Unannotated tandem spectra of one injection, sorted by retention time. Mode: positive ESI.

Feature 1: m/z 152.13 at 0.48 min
89.56   61
90.06   250
107.78   518
109.10   338
109.96   358
111.01   699
115.65   43
121.96   61
124.00   193
125.10   185
130.44   108
130.96   342
131.48   119
133.90   999
135.04   721
140.16   102
140.71   132
151.91   881

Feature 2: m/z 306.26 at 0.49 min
137.97   69
145.01   30
193.17   35
205.19   23
215.54   12
216.61   163
232.86   60
252.73   18
260.14   23
262.10   30
264.88   161
270.00   100
278.21   42
282.71   17
288.30   109
289.00   999
306.06   12

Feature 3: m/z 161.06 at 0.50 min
71.88   107
85.95   11
109.12   25
116.05   51
118.88   327
119.87   999
120.95   59
126.95   13
127.74   12
134.98   23
137.97   64
140.92   17
144.02   75
145.10   33
150.21   58
152.91   37
156.98   14

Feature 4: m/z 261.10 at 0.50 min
130.93   20
147.87   22
162.93   34
178.14   32
179.25   38
183.35   25
211.10   81
213.98   41
215.04   44
219.06   999
219.78   269
220.28   41
223.19   65
224.97   39
234.25   41
237.76   64
243.08   265
247.29   46

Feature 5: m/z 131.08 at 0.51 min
69.94   36
71.99   36
74.07   65
75.01   59
84.91   884
85.81   227
86.91   241
87.97   38
89.89   999
101.03   112
101.97   46
103.07   45
109.81   103
110.53   123
112.88   643
113.92   955
119.36   106
130.96   170

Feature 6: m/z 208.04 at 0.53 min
74.90   75
107.17   43
136.14   52
147.14   72
148.92   134
152.21   82
162.05   123
164.00   43
165.05   50
165.90   105
166.86   999
180.09   87
184.75   248
189.16   99
190.11   539
191.04   156
195.83   58
208.37   98

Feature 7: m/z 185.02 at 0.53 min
102.02   39
102.95   32
112.95   65
128.92   31
139.15   53
140.11   56
140.91   354
142.93   37
143.84   999
149.10   137
153.03   35
154.76   42
156.90   75
161.62   32
163.92   48
165.78   36
167.03   699
167.91   169

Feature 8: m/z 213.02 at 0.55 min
88.01   150
113.12   34
141.00   32
149.25   38
153.15   70
155.03   66
163.15   36
166.00   35
166.84   999
168.98   42
170.12   36
170.99   70
171.96   196
177.10   113
185.25   66
194.04   42
195.01   545
213.00   168

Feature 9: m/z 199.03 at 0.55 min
66.91   165
68.87   300
71.87   138
78.83   121
80.93   314
82.92   561
85.96   135
93.05   255
94.89   295
96.96   610
99.99   225
106.98   328
110.97   312
121.03   369
157.89   907
163.21   180
181.07   294
199.18   999

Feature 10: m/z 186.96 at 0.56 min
87.87   166
96.88   168
114.87   476
124.80   386
128.99   54
130.14   79
141.10   121
142.92   346
145.15   83
145.84   999
155.04   69
159.08   48
164.05   70
166.00   58
168.11   52
169.06   248
170.04   88
187.14   133

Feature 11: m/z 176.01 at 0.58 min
89.15   24
118.09   83
129.98   999
131.07   41
132.02   29
133.04   28
133.95   77
134.87   54
135.94   28
140.09   32
143.88   182
147.19   27
148.07   109
157.94   490
158.98   144
161.12   32
163.91   39
176.08   34

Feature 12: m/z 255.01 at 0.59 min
87.90   999
109.21   62
121.06   46
130.04   67
162.99   43
181.01   45
183.15   51
185.10   57
195.20   80
197.13   70
199.02   147
211.03   162
214.10   92
219.23   215
227.24   103
236.16   108
237.12   597
255.02   70

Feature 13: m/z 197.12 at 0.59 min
95.06   36
133.14   47
135.00   344
137.11   42
138.00   34
140.94   93
151.00   77
155.08   44
155.94   105
161.00   122
169.03   200
176.44   37
177.01   78
178.22   32
178.99   999
180.14   69
182.25   39
197.18   62

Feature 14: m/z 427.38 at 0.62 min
128.94   192
141.11   11
147.32   45
148.91   16
209.19   14
215.17   12
230.23   15
251.21   31
268.25   55
268.97   999
287.16   302
301.16   52
315.39   42
359.86   12
367.46   11
386.58   12
398.02   18
408.92   24

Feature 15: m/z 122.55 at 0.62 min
66.96   42
67.87   35
75.78   29
78.71   31
80.87   75
81.85   75
87.95   26
93.93   44
94.97   234
101.67   999
102.48   48
103.94   302
104.93   370
106.04   14
110.28   36
110.90   110

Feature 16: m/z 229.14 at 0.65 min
82.98   58
100.95   24
115.95   46
129.02   312
140.94   33
146.88   431
151.02   36
155.09   29
175.16   33
181.02   37
182.93   26
185.02   40
186.95   73
187.75   131
193.06   124
194.19   27
211.04   999
229.16   100

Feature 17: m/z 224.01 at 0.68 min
93.05   52
141.22   47
154.18   22
156.13   25
162.99   42
164.13   31
165.03   179
167.88   69
176.92   388
177.92   654
179.99   104
182.84   999
195.97   43
205.17   115
206.16   120
207.13   88
208.08   94
223.95   140

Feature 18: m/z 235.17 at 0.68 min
135.14   11
163.03   27
179.06   999
189.07   26
191.02   16
192.95   72
193.89   460
203.39   20
207.01   91
211.77   20
217.12   107
225.48   14
235.08   108

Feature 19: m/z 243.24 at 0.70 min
71.10   16
99.06   20
116.84   22
126.99   185
163.18   18
183.04   22
183.98   19
197.15   61
198.10   999
200.09   18
200.59   18
201.97   29
211.08   25
215.22   40
225.04   427
226.16   52
242.93   77
243.55   27

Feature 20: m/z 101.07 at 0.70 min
54.92   11
57.84   61
58.84   445
59.83   999
72.06   37
72.99   244
73.93   164
82.88   436
83.95   110
91.53   24

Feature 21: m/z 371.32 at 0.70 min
111.04   141
128.85   246
145.03   22
146.85   552
181.02   55
240.79   229
258.99   999
281.00   38
314.04   16
325.16   72
327.10   31
329.11   48
329.63   44
334.01   18
339.27   22
342.97   44
353.06   39
355.16   43

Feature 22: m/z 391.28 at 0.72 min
149.02   596
150.03   999
151.03   370
167.23   128
167.83   287
168.89   83
261.88   107
279.66   121
280.68   516
281.30   291
290.96   88
316.58   93
322.39   114
325.05   174
334.00   105
335.18   285
349.15   103
375.05   424

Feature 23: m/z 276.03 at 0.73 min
92.95   68
106.76   49
173.95   47
178.20   39
187.97   94
196.48   197
214.97   89
217.28   53
229.16   45
232.84   50
234.91   999
243.20   46
246.86   44
248.08   190
257.28   225
258.08   159
259.11   328
276.39   134

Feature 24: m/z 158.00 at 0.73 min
76.01   13
97.12   11
102.05   121
106.85   203
112.08   10
113.89   15
115.98   24
116.87   999
136.95   20
137.60   10
139.93   36
158.05   406

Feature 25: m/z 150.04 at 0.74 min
104.10   21
105.83   82
108.75   13
121.83   39
129.36   999
130.21   12
131.88   297
132.82   77
138.23   553
150.10   127

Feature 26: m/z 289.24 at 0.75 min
120.08   89
144.98   197
155.92   79
172.92   201
194.83   59
220.15   67
225.00   88
227.59   213
229.54   87
233.20   159
242.89   480
244.96   170
247.92   938
253.18   420
259.82   87
265.70   158
271.04   999
272.33   116

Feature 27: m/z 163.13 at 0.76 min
54.81   32
73.00   97
88.88   89
90.89   495
100.91   69
105.04   52
106.96   542
117.13   100
117.82   35
119.96   32
120.85   999
121.96   502
130.21   37
134.93   101
138.97   116
145.04   232
146.12   121
162.99   245

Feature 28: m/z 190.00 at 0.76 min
63.75   54
130.06   86
144.00   147
144.76   121
146.03   104
148.11   295
148.83   999
154.16   54
167.08   127
168.98   238
169.69   72
171.10   67
172.05   175
173.00   566
176.14   61
177.81   130
181.03   61
190.04   167

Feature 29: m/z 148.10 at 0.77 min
72.00   48
73.92   59
83.98   67
86.11   66
91.89   72
97.03   94
102.04   306
103.71   68
104.99   146
119.99   196
121.08   79
127.11   515
127.86   178
129.92   999
131.10   310
136.46   32
139.05   35
147.96   352

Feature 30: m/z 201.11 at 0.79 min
95.08   69
110.94   94
114.04   54
128.95   642
141.09   39
146.91   35
153.14   27
155.04   40
156.06   50
159.04   125
159.83   659
164.59   28
169.18   101
171.04   45
172.82   56
173.99   28
182.99   999
201.09   105

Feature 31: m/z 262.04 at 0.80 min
163.05   33
185.16   79
200.16   40
205.21   49
205.80   79
209.04   126
211.01   33
211.88   68
216.02   118
219.16   257
219.95   247
221.00   999
225.40   100
243.15   131
244.22   166
245.12   102
252.70   87
261.91   119

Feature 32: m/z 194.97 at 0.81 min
58.09   23
89.01   51
107.14   19
120.99   19
133.00   52
135.04   174
135.93   49
138.04   82
139.07   21
149.00   52
153.01   59
153.86   999
166.06   77
167.07   53
168.07   42
173.92   20
177.11   132
195.02   62

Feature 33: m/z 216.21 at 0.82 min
132.17   29
155.98   60
157.92   100
160.10   248
166.11   38
169.98   336
171.02   247
172.08   119
173.01   58
174.15   32
174.86   926
180.93   42
184.35   83
187.63   84
189.11   98
198.03   999
199.12   342
216.10   245

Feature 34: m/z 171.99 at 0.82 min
71.95   157
72.93   22
88.93   999
89.93   85
111.06   18
116.03   75
125.83   423
129.07   20
130.04   22
130.87   55
143.97   48
145.14   23
151.33   41
152.92   16
153.94   133
155.03   117
160.40   25
172.12   123

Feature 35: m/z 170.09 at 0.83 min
81.10   37
88.16   34
97.99   72
99.98   48
108.89   89
110.08   29
111.00   31
124.01   153
126.00   113
128.07   69
128.82   85
143.28   36
148.44   38
152.01   455
153.06   300
160.67   29
161.19   66
170.02   999

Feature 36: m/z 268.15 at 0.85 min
128.92   70
136.03   119
140.08   44
159.83   41
186.26   50
193.95   133
195.64   84
212.12   324
222.16   178
223.10   999
225.06   52
226.89   351
229.89   61
232.29   245
240.11   155
249.99   687
251.17   205
268.20   39

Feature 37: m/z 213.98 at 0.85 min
81.09   79
88.00   153
90.89   56
110.05   53
112.99   82
153.20   54
158.02   602
166.95   133
168.02   74
172.85   999
185.19   71
186.02   141
193.43   100
195.20   212
196.10   302
196.90   92
202.28   117
214.25   243

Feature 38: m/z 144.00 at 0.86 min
58.73   280
71.00   75
73.93   59
84.97   216
86.06   85
87.93   210
98.04   363
98.82   117
99.88   242
100.88   191
102.94   88
114.99   67
116.00   123
124.98   101
125.95   999
127.06   579
131.51   53
144.06   854

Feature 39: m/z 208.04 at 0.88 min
68.97   51
95.99   53
98.03   62
136.04   105
146.93   71
149.99   47
161.12   64
166.88   999
173.98   48
177.89   73
179.98   65
184.92   202
189.23   102
189.87   331
190.46   340
191.08   136
195.69   135
208.20   437

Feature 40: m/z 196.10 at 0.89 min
80.92   37
118.99   46
135.04   53
137.11   114
138.18   57
149.06   39
149.82   79
153.11   74
154.05   85
154.86   999
160.90   228
167.92   131
172.84   39
174.91   89
178.14   189
178.97   190
184.41   36
196.10   132

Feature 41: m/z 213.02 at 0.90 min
80.83   36
85.85   32
88.11   182
99.08   35
106.89   39
130.91   53
144.99   52
153.00   62
155.10   34
163.22   82
166.80   999
170.01   93
171.14   42
171.85   218
177.05   202
185.04   100
195.05   519
196.06   38

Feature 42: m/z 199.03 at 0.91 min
68.90   260
78.96   135
81.04   266
82.95   533
92.94   254
95.00   261
97.03   582
99.95   210
106.96   324
110.97   284
113.91   224
120.98   338
125.05   120
128.07   137
157.95   804
180.18   117
181.11   232
199.12   999

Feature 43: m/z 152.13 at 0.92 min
90.01   299
96.01   147
97.17   113
107.10   194
107.87   663
108.94   193
110.97   606
112.04   330
123.97   409
125.02   413
125.97   111
130.78   579
131.54   716
133.83   536
134.91   999
139.75   219
140.42   155
151.94   832

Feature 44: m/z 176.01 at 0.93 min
88.84   95
106.14   48
117.94   89
118.85   64
119.98   39
130.01   459
131.09   98
133.00   104
133.92   47
134.89   147
144.00   73
147.90   117
155.33   137
157.08   124
157.99   999
159.04   106
163.78   190
167.17   42

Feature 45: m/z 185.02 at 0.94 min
102.02   44
102.99   45
112.10   34
112.94   41
121.13   33
123.02   44
126.87   30
129.02   52
139.08   56
140.93   350
142.73   71
143.89   999
149.08   81
157.13   94
164.46   86
166.95   673
168.22   105
185.08   47

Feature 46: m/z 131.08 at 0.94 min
57.08   19
73.99   52
84.93   701
85.85   140
87.00   218
89.87   969
101.02   178
102.05   37
102.77   21
103.87   30
109.95   101
110.61   55
112.93   571
114.03   999
118.36   25
119.30   59
121.43   20
130.98   241

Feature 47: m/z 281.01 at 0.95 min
149.16   139
171.38   281
197.11   254
199.12   178
204.98   250
210.13   278
211.25   154
220.47   167
225.26   207
226.07   136
234.86   815
235.49   131
239.03   210
239.88   420
262.17   189
262.94   999
265.22   164
281.03   131

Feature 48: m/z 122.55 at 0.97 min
58.87   132
78.95   59
80.82   163
81.83   93
88.00   175
90.20   85
94.10   406
95.03   501
101.36   999
102.00   579
102.86   46
103.88   840
104.50   12
105.01   371
110.68   278
122.90   440

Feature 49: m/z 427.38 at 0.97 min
129.02   281
141.09   59
146.86   20
166.95   12
251.18   38
268.44   98
268.99   999
287.02   464
301.41   14
307.00   25
308.95   17
314.64   30
321.24   13
337.15   13
345.75   16
380.87   39
385.99   34
390.74   31

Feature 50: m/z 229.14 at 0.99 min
82.94   59
109.03   34
111.13   21
129.00   390
141.05   21
145.11   22
146.96   294
159.01   21
168.88   21
180.98   21
186.88   22
187.97   147
193.03   162
197.13   20
208.23   23
211.03   999
212.23   45
229.21   33

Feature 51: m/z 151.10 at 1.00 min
78.73   17
88.88   900
94.98   16
104.77   39
106.99   133
108.94   105
109.85   804
110.82   111
122.50   26
123.12   118
124.08   52
129.37   30
130.13   999
132.94   875
138.67   167
139.43   111
140.03   39
151.05   218

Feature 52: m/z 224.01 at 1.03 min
78.74   59
93.07   83
121.05   128
152.10   40
163.15   73
165.04   436
167.09   53
167.93   38
176.91   711
177.87   999
182.98   899
196.29   90
200.74   55
205.32   133
206.13   208
207.05   261
208.03   63
224.01   89

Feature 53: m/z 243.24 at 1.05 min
113.00   11
127.06   35
129.81   17
137.12   13
177.21   13
183.08   11
197.01   70
198.18   999
201.02   21
201.98   121
207.03   23
214.91   68
216.09   18
222.41   24
225.03   215
226.04   18
243.14   40

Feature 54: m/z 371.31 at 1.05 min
110.97   105
128.92   637
146.91   493
241.02   394
258.95   999
274.93   33
277.07   39
281.11   31
294.75   30
296.96   38
325.26   55
326.35   58
329.86   101
342.93   36
352.86   131
353.50   43
354.90   31
371.07   30

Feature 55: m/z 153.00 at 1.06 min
97.08   13
107.02   13
108.86   18
110.96   17
111.88   435
124.99   121
129.99   20
131.81   10
134.92   999
136.16   12
141.12   16
153.05   49

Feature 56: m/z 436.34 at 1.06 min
259.78   11
278.86   16
300.90   27
313.04   17
325.00   19
352.81   31
367.09   37
369.28   22
383.79   19
389.06   16
390.99   284
391.98   999
400.91   140
409.02   46
410.11   13
418.53   99
419.06   115
425.33   26

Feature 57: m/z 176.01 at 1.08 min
89.97   36
121.05   33
129.99   28
130.84   433
132.93   366
135.85   105
148.10   18
148.96   999
150.03   23
150.96   33
156.02   51
156.93   44
159.01   336
162.96   29
164.98   18
165.88   52
166.84   22
171.98   16

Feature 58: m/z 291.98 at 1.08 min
217.09   22
231.17   18
246.06   39
247.93   37
248.97   386
250.93   999
255.14   19
264.04   33
266.89   131
270.83   50
273.10   50
274.03   52
277.88   35
279.27   18
280.12   19
282.35   42
282.96   35
287.01   17

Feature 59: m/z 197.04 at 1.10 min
129.95   89
134.97   189
141.08   57
149.20   41
150.89   999
152.96   170
155.93   92
161.11   216
168.91   128
176.22   132
177.09   106
178.05   63
178.95   806
179.98   44
184.98   65
185.54   63
187.88   62
197.01   234

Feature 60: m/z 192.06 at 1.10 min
84.89   80
118.88   331
145.28   77
145.94   226
150.01   138
150.84   511
156.17   365
163.84   98
165.17   71
169.17   62
171.04   999
172.00   99
174.02   708
175.12   73
178.00   63
179.83   206
180.41   201
192.20   92

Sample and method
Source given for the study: sea water
Acquired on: TSQ Vantage (Thermo Scientific)
Material: surface seawater
Setting: coastal bay, surface water
Method: reverse phase LC, TSQ Vantage SRM, ESI
Dataset: MetaboLights MTBLS293 - GNPS Metabolites from surface seawater collected in Narragansett Bay
